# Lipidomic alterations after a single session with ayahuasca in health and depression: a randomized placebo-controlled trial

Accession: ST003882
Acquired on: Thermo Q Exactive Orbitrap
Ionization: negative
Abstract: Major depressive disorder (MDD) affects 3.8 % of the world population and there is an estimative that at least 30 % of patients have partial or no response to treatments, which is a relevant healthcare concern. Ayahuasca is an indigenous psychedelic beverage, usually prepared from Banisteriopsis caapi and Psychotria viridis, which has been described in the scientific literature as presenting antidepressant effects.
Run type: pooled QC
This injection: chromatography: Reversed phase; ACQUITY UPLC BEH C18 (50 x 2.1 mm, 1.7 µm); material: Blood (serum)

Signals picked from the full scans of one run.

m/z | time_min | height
481.221 | 12.54 | 2.0e5
184.098 | 12.55 | 3.6e5
203.093 | 12.55 | 2.4e5
495.442 | 12.55 | 2.0e5
170.911 | 12.55 | 1.7e5
341.206 | 12.57 | 1.9e5
359.244 | 12.57 | 1.9e5
329.197 | 12.57 | 1.8e5
397.223 | 12.57 | 1.7e5
253.085 | 12.57 | 1.6e5
183.010 | 12.57 | 1.4e5
197.963 | 12.58 | 2.0e5
353.216 | 12.58 | 1.9e5
457.999 | 12.58 | 1.5e5
133.992 | 12.59 | 3.4e5
494.224 | 12.59 | 2.4e5
137.061 | 12.59 | 2.2e5
241.072 | 12.60 | 2.5e5
661.548 | 12.60 | 2.3e5
165.067 | 12.60 | 2.0e5
203.129 | 12.60 | 1.4e5
215.010 | 12.60 | 1.4e5
216.992 | 12.62 | 3.2e5
383.317 | 12.62 | 2.4e5
355.176 | 12.62 | 2.2e5
394.270 | 12.62 | 2.1e5
459.224 | 12.62 | 2.0e5
141.092 | 12.62 | 1.9e5
341.306 | 12.62 | 1.9e5
280.041 | 12.62 | 1.8e5
415.174 | 12.62 | 1.7e5
343.249 | 12.62 | 1.4e5
523.256 | 12.63 | 1.8e5
197.118 | 12.63 | 1.8e5
141.023 | 12.63 | 1.8e5
457.281 | 12.63 | 1.8e5
380.157 | 12.63 | 1.7e5
503.249 | 12.63 | 1.7e5
261.171 | 12.63 | 1.7e5
180.067 | 12.63 | 1.6e5
